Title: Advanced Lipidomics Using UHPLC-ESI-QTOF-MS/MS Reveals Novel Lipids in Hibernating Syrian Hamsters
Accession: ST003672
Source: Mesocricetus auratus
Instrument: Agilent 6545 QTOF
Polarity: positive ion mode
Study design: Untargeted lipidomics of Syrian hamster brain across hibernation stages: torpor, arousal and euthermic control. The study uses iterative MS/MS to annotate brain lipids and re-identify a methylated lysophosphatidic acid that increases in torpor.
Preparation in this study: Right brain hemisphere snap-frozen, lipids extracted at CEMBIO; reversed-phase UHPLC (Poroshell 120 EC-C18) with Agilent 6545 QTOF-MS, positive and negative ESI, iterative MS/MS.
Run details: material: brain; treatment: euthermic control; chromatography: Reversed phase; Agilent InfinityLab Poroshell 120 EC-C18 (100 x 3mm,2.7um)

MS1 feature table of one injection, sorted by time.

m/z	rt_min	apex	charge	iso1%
415.274	7.23	3.1e3	-	-
713.567	7.23	2.0e3	1	55
914.637	7.23	1.5e3	1	72
814.606	7.23	1.1e3	1	56
590.598	7.23	9.0e2	-	-
1029.516	7.23	7.6e2	-	-
947.502	7.23	5.8e2	-	-
715.511	7.23	5.7e2	-	-
1073.466	7.23	5.7e2	-	-
794.570	7.24	2.7e3	1	54
744.555	7.24	1.6e3	1	62
761.627	7.24	1.5e3	1	64
953.509	7.24	1.4e3	1	49
793.496	7.24	1.3e3	1	60
459.324	7.24	1.0e3	-	-
1016.506	7.24	9.9e2	1	66
445.306	7.24	9.7e2	-	-
740.556	7.24	9.3e2	-	-
1039.524	7.24	9.1e2	1	50
699.551	7.24	8.8e2	-	-
400.345	7.24	7.2e2	-	-
1161.463	7.24	7.1e2	1	81
659.517	7.24	7.1e2	-	-
852.622	7.24	6.4e2	-	-
583.324	7.24	5.8e2	-	-
172.097	7.24	5.5e2	-	-
1051.487	7.24	5.2e2	-	-
756.554	7.26	4.3e3	1	51
1013.531	7.26	3.9e3	1	55
1119.475	7.26	3.8e3	1	62
832.584	7.26	3.4e3	-	-
973.515	7.26	3.3e3	1	49
672.538	7.26	2.2e3	1	42
766.560	7.26	1.8e3	-	-
749.532	7.26	1.5e3	1	37
667.527	7.26	1.1e3	-	-
1201.479	7.26	9.4e2	1	67
989.487	7.26	8.8e2	1	46
668.531	7.26	7.8e2	-	-
564.429	7.26	7.4e2	1	59
548.504	7.26	7.4e2	-	-
881.603	7.26	6.6e2	-	-
263.081	7.26	6.3e2	-	-
361.223	7.26	5.1e2	-	-
771.514	7.28	4.1e3	1	56
620.468	7.28	1.8e3	1	50
925.518	7.28	1.4e3	1	49
1095.534	7.28	1.1e3	1	55
1035.511	7.28	9.6e2	1	53
397.302	7.28	7.1e2	-	-
469.425	7.28	7.0e2	-	-
228.195	7.28	6.9e2	-	-
324.228	7.28	6.5e2	-	-
169.967	7.28	5.9e2	-	-
845.531	7.28	5.8e2	-	-
1307.422	7.28	5.3e2	1	92
383.330	7.29	3.6e3	1	34
381.316	7.29	2.3e3	1	32
803.569	7.29	1.5e3	1	63
385.346	7.29	1.4e3	-	-
531.407	7.29	1.3e3	-	-
410.436	7.29	9.0e2	-	-
878.601	7.29	6.6e2	-	-
292.960	7.29	6.0e2	-	-
184.073	7.29	6.0e2	-	-
186.994	7.29	5.9e2	-	-
386.382	7.29	5.8e2	-	-
1203.459	7.29	5.5e2	-	-
488.395	7.29	5.1e2	-	-
226.988	7.29	5.1e2	-	-
728.520	7.31	2.7e3	1	60
164.923	7.31	8.9e2	-	-
140.069	7.31	6.4e2	-	-
226.181	7.31	6.4e2	-	-
718.535	7.31	5.3e2	-	-
544.456	7.33	2.3e3	1	45
782.568	7.33	2.2e3	-	-
686.556	7.33	1.2e3	1	48
730.245	7.33	1.2e3	1	53
875.499	7.33	6.8e2	-	-
822.568	7.33	5.8e2	-	-
358.368	7.33	5.5e2	-	-
856.509	7.33	5.2e2	-	-
742.582	7.34	3.5e3	1	44
724.571	7.34	2.1e3	-	-
516.424	7.34	6.6e2	-	-
586.472	7.34	6.1e2	-	-
591.601	7.34	5.4e2	-	-
1672.076	7.36	2.3e3	1	93
800.635	7.36	2.3e3	1	61
651.534	7.36	1.6e3	1	44
834.567	7.36	9.5e2	-	-
1172.439	7.36	8.2e2	-	-
653.548	7.36	7.7e2	-	-
770.570	7.36	7.0e2	-	-
1069.469	7.36	6.0e2	-	-
641.545	7.36	5.9e2	-	-
814.542	7.36	5.5e2	-	-
788.607	7.36	5.3e2	-	-
190.125	7.36	5.2e2	-	-
892.616	7.38	2.9e3	1	52
666.602	7.38	1.0e3	1	61
987.468	7.38	8.9e2	-	-
416.277	7.38	8.1e2	-	-
1320.758	7.38	6.8e2	-	-
1694.056	7.38	6.4e2	1	95
465.388	7.38	6.2e2	-	-
1342.741	7.38	5.6e2	-	-
1024.482	7.38	5.4e2	-	-
984.492	7.39	4.8e3	1	48
882.600	7.39	4.1e3	1	60
437.352	7.39	3.5e3	-	-
700.571	7.39	3.2e3	1	47
444.308	7.39	2.5e3	-	-
458.324	7.39	2.0e3	-	-
1090.437	7.39	2.0e3	1	52
424.340	7.39	1.9e3	-	-
944.479	7.39	1.0e3	-	-
896.478	7.39	9.2e2	-	-
988.496	7.39	8.2e2	-	-
820.582	7.39	8.1e2	-	-
965.484	7.39	7.9e2	1	71
960.449	7.39	6.9e2	-	-
918.464	7.39	5.5e2	-	-
1331.749	7.39	5.3e2	-	-
536.503	7.41	4.6e3	1	41
518.493	7.41	2.4e3	1	49
682.556	7.41	1.5e3	1	59
874.496	7.41	1.2e3	-	-
665.446	7.41	6.2e2	-	-
1066.494	7.41	5.8e2	-	-
558.485	7.43	2.8e3	1	34
940.653	7.43	1.7e3	1	59
865.522	7.43	1.2e3	1	52
1000.476	7.43	1.1e3	1	67
477.368	7.43	7.4e2	-	-
578.532	7.43	7.0e2	-	-
753.554	7.43	5.2e2	-	-
785.513	7.44	2.7e3	-	-
886.512	7.44	8.9e2	-	-
540.303	7.44	7.7e2	-	-
1612.132	7.44	7.0e2	1	103
963.250	7.44	6.1e2	-	-
1305.764	7.44	5.9e2	-	-
603.534	7.46	2.2e3	1	45
844.524	7.46	2.0e3	1	52
585.482	7.46	1.7e3	1	51
936.550	7.46	1.3e3	1	52
913.530	7.46	1.2e3	1	60
910.476	7.46	1.0e3	-	-
870.539	7.46	1.0e3	1	43
868.544	7.46	7.7e2	-	-
797.528	7.46	6.3e2	-	-
370.387	7.46	5.1e2	-	-
405.368	7.49	8.2e2	-	-
558.424	7.49	7.9e2	-	-
1596.893	7.49	6.9e2	1	107
772.527	7.51	1.4e3	1	45
861.535	7.51	1.4e3	-	-
1574.911	7.51	5.1e2	1	77
122.054	7.53	6.5e2	-	-
863.556	7.53	5.1e2	-	-
751.572	7.54	5.0e3	1	49
1235.843	7.54	5.0e3	1	84
793.616	7.54	1.7e3	-	-
850.606	7.54	1.5e3	1	59
816.574	7.54	1.0e3	1	50
367.269	7.54	6.5e2	-	-
152.143	7.54	6.4e2	-	-
793.561	7.54	6.3e2	-	-
170.998	7.54	6.2e2	-	-
1194.818	7.56	1.7e3	1	72
857.600	7.56	1.1e3	-	-
942.482	7.56	9.7e2	1	67
746.510	7.56	9.7e2	1	48
799.548	7.56	8.2e2	-	-
325.228	7.56	7.8e2	-	-
126.127	7.56	6.2e2	-	-
796.525	7.56	6.0e2	-	-
843.512	7.56	5.7e2	-	-
542.514	7.56	5.7e2	-	-
629.543	7.56	5.2e2	-	-
573.462	7.58	8.9e2	-	-
839.513	7.58	7.7e2	-	-
130.086	7.58	7.6e2	-	-
669.577	7.59	5.9e2	-	-
616.462	7.59	5.5e2	-	-
776.574	7.61	5.3e2	-	-
779.569	7.63	2.0e3	1	46
855.492	7.63	8.9e2	-	-
515.348	7.63	8.2e2	-	-
383.270	7.63	6.2e2	-	-
192.137	7.63	5.7e2	-	-
457.288	7.63	5.6e2	-	-
629.502	7.63	5.2e2	-	-
862.537	7.64	3.8e3	1	54
884.518	7.64	1.4e3	1	57
424.339	7.64	1.2e3	-	-
894.634	7.64	1.0e3	-	-
893.464	7.64	1.0e3	-	-
468.488	7.64	8.3e2	-	-
169.133	7.64	7.6e2	-	-
844.618	7.64	7.5e2	-	-
427.388	7.64	7.1e2	-	-
866.445	7.64	6.4e2	-	-
898.606	7.66	2.4e3	1	52
996.433	7.66	2.2e3	1	49
850.474	7.66	1.8e3	1	59
1528.035	7.66	1.7e3	1	86
848.478	7.66	1.3e3	1	57
802.478	7.66	1.2e3	-	-
906.478	7.66	1.1e3	1	40
1600.056	7.66	7.5e2	1	81
1078.438	7.66	6.3e2	-	-
445.307	7.66	5.5e2	-	-
962.565	7.66	5.4e2	-	-
930.480	7.66	5.3e2	-	-
972.491	7.66	5.3e2	-	-
868.618	7.68	1.7e3	1	53
916.485	7.68	1.1e3	-	-
936.491	7.68	1.1e3	-	-
846.597	7.68	8.4e2	-	-
1550.017	7.68	6.4e2	1	137
462.289	7.68	5.9e2	-	-
1552.042	7.68	5.7e2	-	-
416.277	7.68	5.7e2	-	-
939.542	7.68	5.6e2	-	-
152.107	7.69	9.0e2	-	-
411.317	7.69	7.8e2	-	-
824.458	7.69	5.7e2	-	-
854.489	7.71	1.8e3	-	-
636.578	7.71	7.7e2	-	-
601.474	7.71	7.1e2	-	-
558.431	7.71	6.7e2	-	-
485.441	7.71	5.6e2	-	-
832.508	7.73	3.3e3	1	55
112.112	7.73	1.0e3	-	-
429.376	7.73	9.8e2	-	-
399.355	7.73	8.5e2	-	-
785.642	7.74	3.8e3	1	27
858.600	7.74	3.4e3	1	51
896.550	7.74	1.4e3	1	62
834.220	7.74	9.0e2	1	61
566.428	7.74	6.1e2	-	-
1546.080	7.74	6.0e2	-	-
479.405	7.74	5.7e2	-	-
772.629	7.76	4.1e3	1	56
754.619	7.76	3.9e3	1	48
726.588	7.76	2.7e3	1	70
794.612	7.76	2.5e3	1	51
853.520	7.76	6.3e2	-	-
319.284	7.76	6.1e2	-	-
559.377	7.76	5.1e2	-	-
820.525	7.78	3.2e3	1	48
912.548	7.78	2.1e3	1	61
721.549	7.78	1.7e3	1	44
805.054	7.78	1.4e3	-	-
540.303	7.78	1.3e3	-	-
992.497	7.78	1.3e3	1	57
916.653	7.78	1.1e3	1	63
922.627	7.78	8.1e2	1	64
819.630	7.78	6.3e2	-	-
600.325	7.78	6.2e2	-	-
712.488	7.78	6.0e2	-	-
984.549	7.78	5.8e2	-	-
708.577	7.78	5.5e2	-	-
886.553	7.79	4.4e3	1	48
690.507	7.79	2.7e3	1	53
889.528	7.79	2.0e3	1	50
846.540	7.79	1.4e3	1	61
950.509	7.79	1.2e3	1	62
1564.128	7.79	1.2e3	1	91
844.543	7.79	8.7e2	-	-
400.344	7.79	6.3e2	-	-
911.553	7.79	5.5e2	-	-
924.504	7.79	5.4e2	-	-
798.644	7.81	3.0e3	1	56
770.509	7.81	9.5e2	1	48
252.159	7.81	6.1e2	-	-
616.464	7.81	5.8e2	-	-
968.555	7.81	5.8e2	-	-
748.528	7.83	2.9e3	1	49
780.634	7.83	2.3e3	1	51
820.626	7.83	1.8e3	1	48
620.572	7.83	1.4e3	1	37
856.505	7.83	1.2e3	1	66
922.564	7.83	9.6e2	1	61
372.322	7.83	6.9e2	-	-
465.331	7.83	6.1e2	-	-
728.584	7.84	8.6e2	-	-
826.605	7.86	1.1e3	1	50
523.600	7.88	2.8e3	-	-
876.491	7.88	9.7e2	1	50
311.182	7.88	5.2e2	-	-
916.504	7.89	1.5e3	1	54
413.266	7.89	7.7e2	-	-
383.329	7.89	5.6e2	-	-
202.180	7.89	5.4e2	-	-
821.584	7.91	1.6e3	-	-
1022.449	7.91	1.0e3	1	72
629.549	7.91	6.1e2	-	-
273.185	7.91	5.8e2	-	-
344.299	7.91	5.2e2	-	-
509.503	7.91	5.1e2	-	-
605.453	7.93	1.8e3	1	42
241.039	7.93	5.2e2	-	-
445.369	7.94	2.7e3	1	38
547.399	7.94	1.3e3	1	43
762.597	7.94	1.2e3	1	44
450.341	7.96	9.6e2	-	-
741.596	7.96	7.3e2	-	-
383.269	7.96	5.5e2	-	-
862.554	7.98	2.1e3	1	51
654.602	7.98	9.9e2	1	53
749.613	7.98	8.1e2	-	-
582.556	7.98	7.5e2	-	-
175.119	7.98	6.9e2	-	-
524.604	7.98	5.8e2	-	-
912.570	7.99	1.1e3	1	65
409.372	7.99	6.6e2	-	-
865.529	7.99	6.2e2	-	-
796.524	7.99	5.9e2	-	-
251.185	7.99	5.8e2	-	-
569.382	7.99	5.7e2	-	-
869.464	7.99	5.3e2	-	-
826.475	8.01	1.2e3	1	40
760.487	8.01	9.9e2	1	42
936.643	8.01	9.0e2	1	52
774.574	8.01	8.8e2	-	-
888.544	8.01	8.3e2	-	-
778.476	8.01	6.2e2	-	-
711.494	8.01	6.1e2	-	-
566.319	8.01	5.9e2	-	-
824.479	8.01	5.9e2	-	-
968.497	8.01	5.5e2	-	-
712.494	8.01	5.2e2	-	-
706.537	8.03	2.4e3	1	40
738.504	8.03	1.8e3	1	55
972.433	8.03	1.3e3	1	60
577.519	8.03	1.1e3	1	49
221.117	8.03	7.3e2	-	-
805.616	8.03	6.0e2	-	-
820.585	8.04	2.3e3	-	-
734.613	8.04	1.2e3	1	42
739.571	8.04	1.1e3	-	-
702.587	8.04	8.4e2	1	61
424.338	8.04	8.1e2	-	-
915.545	8.04	5.1e2	-	-
724.569	8.06	1.3e3	1	49
571.429	8.06	8.3e2	-	-
334.223	8.06	6.3e2	-	-
355.368	8.06	6.2e2	-	-
686.555	8.08	6.6e2	-	-
385.178	8.08	5.2e2	-	-
779.615	8.09	1.2e3	-	-
738.624	8.09	1.1e3	-	-
336.311	8.09	5.5e2	-	-
756.634	8.11	4.4e3	1	49
880.553	8.11	1.3e3	-	-
780.630	8.11	9.3e2	-	-
337.146	8.11	5.8e2	-	-
213.009	8.13	1.3e3	-	-
799.647	8.13	5.6e2	-	-
778.611	8.14	2.6e3	-	-
806.649	8.14	1.2e3	1	60
521.337	8.14	5.1e2	-	-
824.660	8.16	1.6e3	1	58
846.642	8.16	9.8e2	1	67
178.133	8.16	7.6e2	-	-
371.162	8.16	7.4e2	-	-
152.144	8.16	7.2e2	-	-
906.570	8.16	6.4e2	-	-
170.998	8.16	6.3e2	-	-
948.581	8.16	5.5e2	-	-
782.650	8.18	2.0e3	1	57
804.630	8.18	9.9e2	1	65
845.491	8.18	9.4e2	1	57
694.618	8.18	8.8e2	1	50
764.639	8.18	5.7e2	-	-
862.606	8.18	5.6e2	1	83
433.284	8.18	5.3e2	-	-
823.511	8.19	2.6e3	1	55
558.423	8.21	8.8e2	-	-
895.479	8.21	7.5e2	-	-
824.590	8.23	3.5e3	1	51
790.571	8.23	3.0e3	1	47
998.448	8.23	1.5e3	1	60
461.286	8.23	1.5e3	-	-
760.629	8.23	1.4e3	1	54
852.490	8.23	1.3e3	1	47
773.580	8.23	8.4e2	-	-
918.498	8.23	8.2e2	1	43
850.494	8.23	7.2e2	-	-
765.584	8.23	6.0e2	-	-
192.138	8.23	6.0e2	-	-
908.494	8.23	5.8e2	-	-
842.638	8.24	2.0e3	1	58
892.504	8.24	1.7e3	1	59
157.140	8.24	7.8e2	-	-
825.519	8.24	6.0e2	-	-
